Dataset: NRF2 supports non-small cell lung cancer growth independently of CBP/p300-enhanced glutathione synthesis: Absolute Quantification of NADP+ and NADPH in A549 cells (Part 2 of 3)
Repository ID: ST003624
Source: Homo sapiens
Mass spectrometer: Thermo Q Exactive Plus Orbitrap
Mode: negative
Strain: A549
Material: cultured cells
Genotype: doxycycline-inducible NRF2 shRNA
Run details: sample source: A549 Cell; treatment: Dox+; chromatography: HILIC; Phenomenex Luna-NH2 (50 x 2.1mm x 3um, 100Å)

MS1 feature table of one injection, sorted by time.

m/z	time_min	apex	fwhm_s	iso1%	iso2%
94.981	7.24	1.0e6	1	-	-
60.017	7.28	1.7e6	1	-	-
94.981	7.28	1.1e6	3	-	-
172.951	7.29	8.7e4	13	-	-
156.944	7.29	1.1e6	6	-	-
127.002	7.31	1.8e6	10	-	-
175.043	7.31	1.3e6	10	-	-
89.025	7.31	1.9e5	30	-	-
173.958	7.32	1.1e6	10	-	-
94.981	7.32	1.1e6	3	-	-
61.989	7.32	1.1e6	12	-	-
73.030	7.32	4.1e5	13	-	-
76.970	7.32	3.2e5	10	-	-
99.007	7.32	2.1e5	12	-	-
83.025	7.32	1.9e5	3	-	-
155.947	7.34	1.7e6	14	-	-
216.989	7.35	1.1e5	179	-	-
132.982	7.36	4.2e5	5	-	-
365.054	7.36	2.1e5	395	-	-
216.986	7.36	7.0e4	17	-	-
94.981	7.38	1.1e6	5	-	-
76.970	7.39	3.1e5	5	-	-
61.989	7.41	9.7e5	6	-	-
83.025	7.41	2.0e5	5	-	-
172.951	7.41	8.9e4	11	-	-
142.021	7.43	1.5e6	4	-	-
68.996	7.43	1.1e5	27	-	-
173.958	7.44	1.0e6	2	-	-
132.982	7.44	3.9e5	6	-	-
156.944	7.45	1.1e6	3	-	-
60.017	7.45	1.8e6	4	-	-
127.002	7.46	1.8e6	4	-	-
175.043	7.46	1.2e6	4	-	-
94.981	7.46	1.1e6	4	-	-
76.970	7.46	2.9e5	2	-	-
73.030	7.48	3.5e5	1	-	-
76.970	7.48	2.8e5	2	-	-
83.025	7.50	2.1e5	7	-	-
175.043	7.51	1.2e6	3	-	-
173.958	7.51	1.1e6	38	-	-
156.944	7.51	1.1e6	2	-	-
61.989	7.51	9.9e5	6	-	-
172.951	7.51	8.5e4	10	-	-
155.947	7.51	1.7e6	7	-	-
60.017	7.52	1.8e6	4	4	-
127.002	7.53	1.8e6	3	-	-
132.982	7.55	4.1e5	3	-	-
156.944	7.55	1.1e6	6	-	-
127.002	7.56	1.8e6	4	-	-
142.021	7.56	1.5e6	9	-	-
175.043	7.56	1.3e6	4	-	-
375.997	7.56	1.3e5	303	-	-
94.981	7.56	1.1e6	5	-	-
94.981	7.60	1.1e6	3	-	-
127.002	7.61	1.8e6	1	-	-
132.982	7.61	4.5e5	8	-	-
538.999	7.61	1.5e5	306	-	-
172.951	7.61	8.2e4	11	-	-
155.947	7.62	1.7e6	1	-	-
156.944	7.62	1.1e6	5	-	-
94.981	7.62	1.1e6	1	-	-
73.030	7.63	3.6e5	4	-	-
127.002	7.64	1.7e6	1	-	-
155.947	7.64	1.4e6	1	-	-
175.043	7.65	1.2e6	2	-	-
60.017	7.66	1.8e6	3	-	-
94.981	7.66	1.1e6	4	-	-
155.947	7.66	1.8e6	4	-	-
142.021	7.66	1.5e6	4	-	-
175.043	7.69	1.2e6	3	-	-
154.942	7.69	1.2e5	14	-	-
94.981	7.70	1.1e6	4	-	-
132.982	7.70	4.2e5	5	-	-
76.970	7.70	2.9e5	2	-	-
116.929	7.70	1.8e5	106	-	-
82.954	7.70	1.8e5	17	-	-
96.970	7.70	1.1e5	127	-	-
60.017	7.71	1.8e6	2	-	-
73.030	7.71	4.0e5	5	-	-
172.951	7.71	8.7e4	15	-	-
142.021	7.72	1.4e6	4	-	-
156.944	7.72	1.0e6	2	-	-
61.021	7.74	6.4e4	6	-	-
156.944	7.75	9.8e5	1	-	-
154.941	7.75	1.1e5	11	-	-
94.981	7.76	1.0e6	2	-	-
155.947	7.78	1.5e6	4	-	-
142.021	7.78	1.4e6	3	-	-
73.030	7.81	3.6e5	3	-	-
132.982	7.81	4.5e5	7	-	-
89.025	7.81	1.8e5	62	-	-
94.981	7.82	1.1e6	3	-	-
141.012	7.82	2.4e5	10	-	-
175.043	7.83	1.2e6	3	-	-
365.556	7.83	1.0e5	255	-	-
172.966	7.83	7.3e4	14	-	-
216.989	7.84	1.0e5	229	-	-
155.947	7.86	1.6e6	5	-	-
155.002	7.86	4.0e5	26	-	-
73.030	7.86	3.8e5	4	-	-
154.941	7.86	1.1e5	5	-	-
60.017	7.88	1.8e6	2	4	-
76.970	7.89	2.9e5	4	-	-
99.007	7.89	2.0e5	4	-	-
172.952	7.89	7.6e4	4	-	-
132.982	7.90	4.3e5	5	-	-
154.942	7.90	1.1e5	10	-	-
90.972	7.90	6.2e4	270	-	-
127.002	7.90	1.8e6	5	-	-
73.030	7.92	3.2e5	2	-	-
155.947	7.94	1.7e6	2	-	-
175.043	7.94	1.3e6	6	-	-
156.944	7.94	1.2e6	16	-	-
172.966	7.94	7.3e4	7	-	-
99.007	7.95	1.9e5	2	-	-
76.970	7.95	3.1e5	2	-	-
68.996	7.95	1.1e5	12	-	-
61.018	7.97	1.9e6	2	-	-
142.020	7.97	1.4e6	2	-	-
141.012	7.97	2.6e5	10	-	-
127.002	7.98	1.7e6	2	-	-
132.982	7.98	3.9e5	1	-	-
155.947	7.99	1.6e6	2	-	-
142.020	7.99	1.5e6	6	-	-
175.043	7.99	1.2e6	4	-	-
94.981	7.99	1.1e6	4	-	-
73.030	7.99	3.9e5	8	-	-
76.970	7.99	3.0e5	4	-	-
82.954	7.99	1.5e5	11	-	-
155.947	8.01	1.6e6	3	-	-
172.951	8.03	8.6e4	11	-	-
76.970	8.05	3.0e5	1	-	-
99.007	8.05	2.1e5	2	-	-
127.002	8.06	1.8e6	3	-	-
94.981	8.07	1.1e6	3	-	-
156.944	8.07	1.0e6	4	-	-
172.966	8.07	7.2e4	7	-	-
136.992	8.07	7.6e4	175	-	-
76.970	8.08	2.8e5	3	-	-
172.951	8.09	8.7e4	9	-	-
127.002	8.10	1.8e6	3	-	-
175.043	8.10	1.3e6	7	-	-
73.030	8.11	4.1e5	4	-	-
68.996	8.12	1.1e5	11	-	-
132.982	8.13	4.3e5	4	-	-
83.025	8.13	2.0e5	10	-	-
127.002	8.13	1.7e6	3	-	-
73.030	8.13	3.6e5	1	-	-
142.020	8.14	1.4e6	3	-	-
76.970	8.14	3.0e5	6	-	-
155.947	8.15	1.7e6	7	-	-
156.944	8.15	1.1e6	5	-	-
94.981	8.15	1.1e6	6	-	-
173.958	8.16	1.1e6	8	-	-
132.982	8.17	4.1e5	3	-	-
60.017	8.19	1.9e6	1	-	-
175.043	8.19	1.2e6	2	-	-
82.954	8.19	1.7e5	20	-	-
127.002	8.19	1.8e6	3	-	-
155.002	8.20	3.5e5	3	-	-
94.981	8.21	1.1e6	6	-	-
132.982	8.21	4.2e5	2	3	-
127.002	8.23	1.8e6	3	-	-
172.951	8.23	9.2e4	13	-	-
132.982	8.24	4.1e5	2	-	-
73.030	8.24	4.0e5	8	-	-
76.970	8.24	3.1e5	2	-	-
83.025	8.24	2.0e5	11	-	-
172.952	8.24	7.9e4	6	-	-
155.947	8.25	1.6e6	6	-	-
156.944	8.25	1.1e6	5	-	-
116.929	8.28	1.7e5	33	-	-
359.015	8.28	7.3e4	299	-	-
60.017	8.29	1.8e6	1	-	-
127.002	8.29	1.7e6	1	-	-
175.043	8.29	1.2e6	2	-	-
156.944	8.29	1.0e6	3	-	-
99.007	8.29	2.1e5	5	-	-
94.981	8.29	1.1e6	2	-	-
76.970	8.30	3.1e5	4	-	-
121.030	8.30	1.6e5	11	-	-
172.951	8.30	8.5e4	7	-	-
132.982	8.32	4.3e5	4	-	-
76.970	8.33	2.7e5	2	-	-
132.982	8.35	4.1e5	5	2	-
154.941	8.35	1.1e5	11	-	-
155.947	8.38	1.6e6	7	-	-
175.043	8.38	1.2e6	7	-	-
173.958	8.38	1.2e6	17	-	-
156.944	8.38	1.1e6	7	-	-
82.954	8.38	1.9e5	19	-	-
73.030	8.39	3.7e5	2	-	-
127.002	8.40	1.8e6	2	-	-
76.970	8.40	3.1e5	7	-	-
116.929	8.40	1.8e5	27	-	-
172.951	8.40	8.5e4	11	-	-
94.981	8.41	1.1e6	10	-	-
621.003	8.41	7.8e4	308	-	-
61.021	8.41	6.2e4	6	-	-
73.030	8.42	3.9e5	5	-	-
99.007	8.42	2.0e5	3	-	-
142.021	8.43	1.5e6	4	-	-
132.982	8.43	4.1e5	4	-	-
155.947	8.44	1.6e6	8	-	-
175.043	8.44	1.3e6	7	-	-
127.002	8.45	1.7e6	2	-	-
61.021	8.46	6.6e4	2	-	-
136.992	8.47	6.6e4	4	-	-
73.030	8.48	4.1e5	3	-	-
76.970	8.48	3.0e5	2	-	-
132.982	8.51	4.1e5	3	3	-
94.981	8.51	1.1e6	4	-	-
156.944	8.51	1.1e6	3	-	-
172.951	8.51	9.3e4	12	-	-
73.030	8.53	4.1e5	4	-	-
68.996	8.54	1.1e5	4	-	-
127.002	8.55	1.8e6	4	-	-
94.981	8.55	1.1e6	3	-	-
61.989	8.55	1.1e6	8	-	-
99.007	8.55	2.0e5	18	-	-
175.043	8.56	1.2e6	3	-	-
132.982	8.56	4.3e5	10	-	-
73.030	8.56	3.8e5	2	-	-
172.951	8.56	8.6e4	5	-	-
121.030	8.57	1.5e5	12	-	-
76.970	8.58	2.9e5	5	-	-
83.025	8.58	2.0e5	11	-	-
68.996	8.58	1.1e5	9	-	-
94.981	8.58	1.1e6	2	-	-
142.021	8.59	1.5e6	5	-	-
73.030	8.59	4.0e5	2	-	-
76.970	8.59	3.0e5	2	-	-
456.996	8.62	3.2e5	382	-	-
127.002	8.63	1.8e6	5	-	-
94.981	8.63	1.1e6	2	-	-
73.030	8.63	3.9e5	2	-	-
76.970	8.63	3.6e5	7	-	-
172.951	8.63	9.7e4	7	-	-
73.030	8.64	3.6e5	2	-	-
154.941	8.66	1.1e5	13	-	-
94.981	8.67	1.1e6	6	-	-
121.030	8.68	1.5e5	13	-	-
172.951	8.69	8.4e4	15	-	-
142.021	8.70	1.5e6	4	-	-
61.989	8.70	9.8e5	12	-	-
172.952	8.70	8.4e4	12	-	-
175.043	8.72	1.2e6	4	-	-
155.947	8.74	1.7e6	10	-	-
156.944	8.74	1.1e6	16	-	-
132.982	8.74	4.4e5	5	-	-
99.007	8.74	1.6e5	2	-	-
136.937	8.74	1.3e5	92	-	-
94.981	8.75	9.8e5	2	-	-
142.020	8.77	1.5e6	5	-	-
175.043	8.77	1.2e6	7	-	-
73.030	8.78	3.2e5	2	-	-
83.025	8.79	2.0e5	6	-	-
60.017	8.80	1.7e6	1	-	-
76.970	8.80	2.8e5	6	-	-
61.989	8.82	9.4e5	1	-	-
127.002	8.83	1.8e6	4	-	-
94.981	8.83	1.1e6	3	-	-
82.954	8.83	1.6e5	20	-	-
155.947	8.85	1.7e6	3	-	-
76.970	8.85	3.0e5	2	-	-
94.981	8.87	1.0e6	2	-	-
136.937	8.89	1.1e5	3	-	-
155.947	8.89	1.6e6	11	-	-
156.944	8.89	1.1e6	12	-	-
132.982	8.91	4.2e5	9	-	-
99.007	8.91	2.1e5	7	-	-
172.951	8.91	8.3e4	5	-	-
172.951	8.92	8.1e4	7	-	-
121.030	8.93	1.7e5	15	-	-
142.021	8.93	1.5e6	2	-	-
73.030	8.93	3.8e5	11	-	-
127.002	8.94	1.7e6	4	-	-
83.025	8.94	2.1e5	4	-	-
94.981	8.95	1.1e6	4	-	-
60.017	8.96	1.8e6	1	4	-
76.970	8.97	3.0e5	8	-	-
142.021	8.97	1.4e6	3	-	-
175.043	8.97	1.2e6	12	-	-
61.989	8.97	1.0e6	22	-	-
112.986	8.97	1.1e5	125	-	-
132.982	8.98	4.0e5	4	-	-
155.002	8.98	3.9e5	19	-	-
60.017	8.98	1.8e6	5	-	-
141.012	8.98	2.7e5	13	-	-
172.950	9.01	8.4e4	13	-	-
132.982	9.02	4.0e5	3	-	-
94.981	9.03	1.1e6	2	-	-
73.030	9.03	3.9e5	2	-	-
154.942	9.04	1.1e5	18	-	-
142.020	9.05	1.4e6	2	-	-
76.970	9.05	3.1e5	8	-	-
155.947	9.06	1.5e6	2	-	-
60.017	9.06	1.9e6	6	3	-
142.020	9.07	1.5e6	1	-	-
156.944	9.09	1.1e6	3	-	-
175.043	9.10	1.3e6	6	-	-
132.982	9.10	4.4e5	4	-	-
73.030	9.10	3.9e5	3	-	-
136.937	9.10	1.3e5	93	-	-
99.007	9.11	2.0e5	7	-	-
94.981	9.11	1.1e6	3	-	-
132.982	9.12	3.9e5	2	-	-
73.030	9.14	3.9e5	2	-	-
117.020	9.14	6.5e4	157	-	-
60.017	9.15	1.8e6	1	-	-
156.944	9.16	1.1e6	3	-	-
94.981	9.16	1.1e6	3	-	-
76.970	9.16	3.1e5	1	-	-
132.982	9.17	4.1e5	2	-	-
60.017	9.18	1.8e6	2	-	-
155.947	9.18	1.7e6	13	-	-
154.941	9.20	1.3e5	9	-	-
60.017	9.20	1.7e6	2	3	-
73.030	9.21	3.9e5	7	-	-
116.929	9.22	1.7e5	12	-	-
172.951	9.22	8.4e4	11	-	-
82.954	9.22	1.8e5	13	-	-
216.986	9.23	6.2e4	114	-	-
127.002	9.24	1.8e6	7	-	-
94.981	9.24	1.1e6	3	-	-
132.982	9.24	4.2e5	2	3	-
68.996	9.24	1.3e5	63	-	-
60.017	9.24	1.8e6	3	3	-
76.970	9.24	2.8e5	5	-	-
142.021	9.25	1.4e6	3	-	-
154.954	9.25	9.3e4	14	-	-
155.002	9.26	3.8e5	12	-	-
141.012	9.26	2.7e5	14	-	-
154.942	9.26	1.2e5	14	-	-
76.970	9.27	2.7e5	2	-	-
60.017	9.28	1.8e6	2	-	-
60.017	9.29	1.8e6	1	-	-
60.017	9.31	1.7e6	1	-	-
76.970	9.31	2.7e5	1	-	-
127.002	9.31	1.7e6	2	-	-
76.970	9.35	3.0e5	1	-	-
127.002	9.36	1.7e6	3	-	-
175.043	9.36	1.2e6	3	-	-
60.017	9.36	1.8e6	3	4	-
73.030	9.38	3.7e5	2	-	-
61.018	9.38	1.9e6	2	-	-
94.981	9.38	1.1e6	7	-	-
61.989	9.38	1.0e6	6	-	-
172.951	9.38	8.7e4	10	-	-
76.970	9.39	3.1e5	8	-	-
83.025	9.39	2.1e5	17	-	-
175.043	9.40	1.3e6	3	-	-
156.944	9.40	1.1e6	14	-	-
154.942	9.40	1.1e5	8	-	-
73.030	9.42	3.9e5	2	-	-
141.026	9.42	8.4e4	7	-	-
60.017	9.43	1.8e6	1	-	-
172.951	9.44	7.9e4	15	-	-
94.981	9.44	1.0e6	3	-	-
94.981	9.47	1.0e6	2	-	-
60.017	9.47	1.8e6	1	-	-
132.982	9.50	4.3e5	16	-	-
60.017	9.52	1.8e6	4	-	-
142.021	9.52	1.5e6	5	-	-
141.012	9.52	2.5e5	13	-	-
141.026	9.52	6.3e4	11	-	-
175.043	9.52	1.3e6	9	-	-
154.941	9.52	1.1e5	11	-	-
127.002	9.53	1.8e6	8	-	-
99.007	9.55	2.0e5	13	-	-
76.970	9.55	2.9e5	4	-	-
61.989	9.56	1.0e6	11	-	-
132.982	9.58	4.3e5	6	-	-
121.030	9.58	1.6e5	43	-	-
60.017	9.59	1.8e6	1	4	-
173.958	9.59	1.1e6	26	-	-
76.970	9.59	3.0e5	2	-	-
172.951	9.59	9.1e4	17	-	-
155.947	9.60	1.6e6	8	-	-
175.043	9.60	1.2e6	4	-	-
94.981	9.60	1.1e6	3	-	-
127.002	9.60	1.7e6	4	-	-
73.030	9.60	4.1e5	11	-	-
94.981	9.63	1.0e6	2	-	-
61.018	9.64	1.8e6	2	-	-
60.017	9.64	1.7e6	1	-	-
127.002	9.66	1.8e6	3	-	-
94.981	9.67	1.0e6	2	-	-
61.989	9.67	1.0e6	16	-	-
132.982	9.67	4.0e5	2	-	-
154.943	9.69	1.2e5	7	-	-
175.043	9.70	1.3e6	6	-	-
132.982	9.70	4.3e5	6	-	-
82.954	9.70	1.8e5	22	-	-
154.941	9.70	1.2e5	12	-	-
172.951	9.70	9.1e4	11	-	-
60.017	9.71	1.8e6	3	3	-
155.947	9.72	1.6e6	1	-	-
94.981	9.77	1.0e6	6	-	-
172.951	9.79	7.6e4	5	-	-
